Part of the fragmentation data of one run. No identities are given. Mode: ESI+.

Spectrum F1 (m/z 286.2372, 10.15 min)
MZ: 95.085; 128.107; 156.102; 174.113; 192.825; 205.122; 226.169; 251.202
abundance: 2; 40; 100; 14; 1; 2; 2; 7

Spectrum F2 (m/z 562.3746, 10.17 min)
MZ: 86.097; 104.107; 132.102; 192.123; 562.375
abundance: 3; 100; 19; 1; 92

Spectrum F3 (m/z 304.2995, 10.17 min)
MZ: 80.050; 91.054; 212.238; 304.300
abundance: 1; 43; 25; 100

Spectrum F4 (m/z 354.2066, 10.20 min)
MZ: 83.086; 95.085; 103.075; 119.086; 166.050; 226.087; 238.086; 240.102; 252.101; 253.110; 254.118; 266.119; 266.151; 280.132; 290.191; 294.151; 308.201; 313.178; 318.185; 334.291; 336.196; 354.207
abundance: 1; 1; 6; 2; 4; 1; 4; 1; 2; 2; 3; 6; 1; 1; 4; 4; 10; 2; 5; 1; 44; 100

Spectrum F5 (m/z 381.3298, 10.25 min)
MZ: 107.086; 113.016; 129.048; 131.027; 143.085; 145.043; 147.022; 147.117; 201.093; 239.108; 340.197; 347.288; 363.320; 365.299; 381.330
abundance: 1; 1; 14; 2; 1; 18; 1; 1; 1; 1; 1; 2; 7; 3; 100

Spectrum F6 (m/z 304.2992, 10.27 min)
MZ: 80.050; 91.054; 212.238; 263.197; 304.300
abundance: 3; 35; 22; 1; 100

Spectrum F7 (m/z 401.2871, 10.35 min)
MZ: 81.070; 93.070; 95.085; 107.085; 109.101; 119.086; 121.101; 145.102; 147.117; 225.128; 312.296; 341.209; 369.207; 383.222; 401.287
abundance: 2; 1; 2; 1; 2; 2; 1; 2; 1; 1; 2; 1; 1; 4; 100

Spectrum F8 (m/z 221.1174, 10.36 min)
MZ: 105.070; 121.065; 133.101; 137.060; 147.081; 147.117; 160.089; 161.096; 165.055; 175.112; 179.107; 193.122; 203.107; 221.118
abundance: 2; 1; 3; 10; 1; 1; 1; 100; 73; 25; 58; 4; 25; 80

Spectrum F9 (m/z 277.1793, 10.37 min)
MZ: 105.070; 119.086; 121.065; 133.102; 135.081; 137.060; 147.044; 161.060; 161.096; 163.076; 165.055; 175.112; 179.107; 203.107; 217.123; 217.158; 219.138; 221.118; 236.172; 259.170; 259.206; 277.180
abundance: 1; 1; 3; 4; 3; 2; 4; 3; 100; 7; 27; 24; 16; 68; 1; 1; 10; 57; 4; 3; 1; 5

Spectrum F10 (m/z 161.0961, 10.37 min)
MZ: 80.889; 91.054; 105.070; 119.086; 133.065; 133.101; 146.073; 156.970; 161.096
abundance: 2; 4; 25; 8; 4; 26; 4; 3; 100

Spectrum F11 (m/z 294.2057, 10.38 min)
MZ: 77.084; 161.096; 165.055; 175.112; 179.107; 203.107; 221.118; 250.313; 276.129
abundance: 1; 32; 12; 9; 9; 34; 100; 2; 2

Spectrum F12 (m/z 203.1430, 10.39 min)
MZ: 119.086; 133.101; 143.086; 145.101; 155.086; 156.093; 157.101; 159.117; 161.096; 161.133; 170.109; 185.133; 203.143
abundance: 2; 1; 1; 1; 1; 1; 5; 1; 2; 2; 10; 27; 100

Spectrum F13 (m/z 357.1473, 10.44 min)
MZ: 81.070; 83.086; 95.086; 107.086; 109.102; 119.086; 121.102; 131.086; 133.101; 157.102; 209.134; 223.149; 227.127; 283.170; 296.295; 297.186; 311.201; 321.261; 325.179; 339.196; 339.233; 357.148
abundance: 1; 1; 1; 1; 1; 1; 1; 1; 1; 1; 1; 1; 1; 1; 30; 1; 1; 4; 1; 1; 1; 100

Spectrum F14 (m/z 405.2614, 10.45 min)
MZ: 79.054; 81.070; 91.054; 93.070; 95.049; 95.086; 105.070; 107.086; 109.101; 113.060; 114.063; 117.070; 119.086; 131.086; 133.101; 141.091; 142.094; 145.101; 149.024; 159.117; 173.133; 405.262
abundance: 93; 65; 100; 68; 21; 52; 41; 32; 35; 52; 11; 33; 42; 30; 21; 74; 49; 24; 61; 14; 11; 60

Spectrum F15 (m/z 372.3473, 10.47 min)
MZ: 81.070; 83.086; 85.101; 95.086; 97.101; 109.101; 111.117; 121.101; 123.117; 125.133; 133.101; 135.117; 137.133; 147.117; 149.133; 175.149; 301.289; 319.300; 336.326; 337.311; 354.337; 355.321
abundance: 62; 89; 19; 69; 100; 45; 60; 24; 32; 22; 16; 21; 15; 18; 16; 21; 27; 53; 20; 15; 38; 34

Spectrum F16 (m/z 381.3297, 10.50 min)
MZ: 81.070; 95.086; 113.017; 123.117; 129.048; 131.027; 133.101; 137.096; 145.043; 145.101; 147.022; 159.118; 347.289; 363.320; 365.300; 381.330
abundance: 1; 1; 2; 1; 14; 2; 1; 1; 19; 1; 2; 1; 2; 7; 3; 100

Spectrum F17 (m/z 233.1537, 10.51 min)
MZ: 87.044; 95.086; 107.086; 109.029; 109.101; 123.117; 135.117; 145.101; 151.112; 157.101; 159.117; 173.097; 173.133; 175.149; 177.091; 187.112; 187.149; 201.127; 215.107; 215.144; 217.159; 233.154
abundance: 3; 2; 4; 47; 2; 3; 2; 2; 3; 2; 3; 3; 11; 2; 7; 3; 2; 2; 2; 4; 8; 100

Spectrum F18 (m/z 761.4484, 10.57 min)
MZ: 184.074; 285.243; 325.235; 535.434; 551.252; 761.460
abundance: 2; 2; 16; 100; 9; 11

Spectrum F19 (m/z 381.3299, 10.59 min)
MZ: 81.070; 95.016; 95.086; 109.101; 113.017; 119.086; 121.102; 129.048; 131.028; 145.043; 147.023; 179.179; 321.203; 347.288; 363.320; 365.300; 381.330
abundance: 1; 1; 1; 1; 1; 1; 1; 16; 3; 18; 1; 1; 2; 2; 7; 3; 100

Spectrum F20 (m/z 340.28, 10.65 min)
MZ: 111.044; 128.071; 173.036; 182.155; 210.149; 228.160; 243.998; 299.295
abundance: 5; 31; 5; 12; 100; 5; 4; 5

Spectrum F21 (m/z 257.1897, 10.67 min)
MZ: 95.086; 105.070; 107.086; 119.086; 121.101; 123.081; 131.086; 133.101; 135.117; 145.101; 157.101; 159.117; 161.133; 162.141; 171.117; 173.097; 173.133; 187.148; 201.128; 215.180; 229.195; 257.190
abundance: 17; 17; 12; 12; 8; 23; 52; 30; 45; 33; 10; 16; 33; 10; 17; 7; 100; 12; 16; 28; 8; 54

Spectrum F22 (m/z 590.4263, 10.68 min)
MZ: 83.100; 85.101; 87.044; 89.060; 93.070; 113.047; 121.065; 131.070; 133.086; 135.081; 145.101; 147.081; 149.097; 165.091; 177.112; 247.207; 291.232; 335.261; 447.259; 573.400
abundance: 3; 17; 8; 100; 4; 3; 20; 4; 70; 4; 4; 7; 6; 17; 15; 17; 34; 5; 11; 15

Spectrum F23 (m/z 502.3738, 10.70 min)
MZ: 85.101; 87.044; 89.060; 93.070; 107.070; 121.065; 133.086; 135.080; 147.081; 149.097; 165.091; 177.113; 191.107; 209.118; 247.206; 271.155; 291.232; 315.181; 335.259; 359.207; 447.349; 485.348
abundance: 24; 7; 100; 8; 4; 53; 71; 5; 10; 4; 42; 19; 3; 14; 24; 4; 33; 4; 6; 52; 5; 34

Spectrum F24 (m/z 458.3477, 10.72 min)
MZ: 85.101; 87.044; 89.060; 93.070; 107.070; 121.065; 133.086; 135.081; 147.081; 149.097; 163.112; 165.091; 177.112; 209.118; 227.128; 247.206; 271.154; 291.232; 315.180; 357.147; 441.322; 447.346
abundance: 17; 4; 71; 6; 2; 62; 63; 2; 9; 6; 2; 46; 9; 20; 6; 14; 4; 24; 100; 7; 33; 2

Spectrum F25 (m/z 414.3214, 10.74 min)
MZ: 85.101; 89.060; 93.070; 107.070; 109.102; 121.065; 133.086; 147.081; 150.164; 165.091; 177.113; 183.102; 209.118; 247.206; 271.154; 291.233; 396.423; 397.294
abundance: 17; 48; 9; 2; 2; 72; 24; 8; 2; 41; 7; 2; 11; 5; 100; 7; 3; 10

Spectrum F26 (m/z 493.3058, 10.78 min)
MZ: 89.060; 109.101; 357.149; 425.217; 457.266; 457.329; 493.309
abundance: 3; 2; 39; 5; 5; 100; 70

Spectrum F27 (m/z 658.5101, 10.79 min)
MZ: 79.032; 83.086; 85.101; 87.044; 89.060; 97.102; 99.117; 109.102; 111.117; 115.139; 117.091; 131.071; 133.086; 177.112; 221.140; 315.291; 447.349; 459.282; 517.486; 543.631; 641.481; 658.514
abundance: 2; 3; 28; 8; 100; 2; 2; 2; 3; 2; 8; 3; 63; 23; 2; 6; 7; 6; 2; 2; 8; 7

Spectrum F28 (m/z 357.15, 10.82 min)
MZ: 81.070; 95.085; 107.085; 109.102; 123.117; 147.117; 149.096; 154.879; 288.736; 296.295; 297.183; 310.900; 357.148
abundance: 3; 5; 4; 4; 3; 3; 3; 3; 3; 4; 3; 3; 100

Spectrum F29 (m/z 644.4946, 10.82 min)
MZ: 85.101; 87.044; 89.060; 97.101; 99.117; 107.071; 111.117; 117.091; 125.132; 133.086; 151.096; 169.196; 177.112; 177.809; 213.222; 221.138; 257.248; 283.176; 301.274; 447.349; 503.469; 627.467
abundance: 16; 3; 100; 2; 2; 3; 2; 7; 1; 61; 1; 2; 21; 2; 2; 2; 8; 3; 2; 3; 3; 8

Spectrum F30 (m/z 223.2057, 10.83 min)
MZ: 81.070; 83.086; 85.101; 93.070; 95.086; 97.065; 107.086; 109.101; 111.081; 113.096; 121.101; 123.117; 125.096; 129.128; 135.117; 149.133; 165.164; 167.143; 179.180; 181.159; 205.196; 223.206
abundance: 9; 2; 10; 3; 20; 4; 8; 23; 7; 13; 15; 3; 4; 6; 6; 2; 6; 15; 3; 3; 8; 100

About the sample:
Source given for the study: environmental samples
Instrument: Q Exactive
Run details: latitude and longitude as deposited: 34.85 N, 121.43 W; method: C18 reverse phase, positive ESI, Q Exactive; material: seawater dissolved organic matter; extract: PPL solid-phase extraction, methanol elution
Study: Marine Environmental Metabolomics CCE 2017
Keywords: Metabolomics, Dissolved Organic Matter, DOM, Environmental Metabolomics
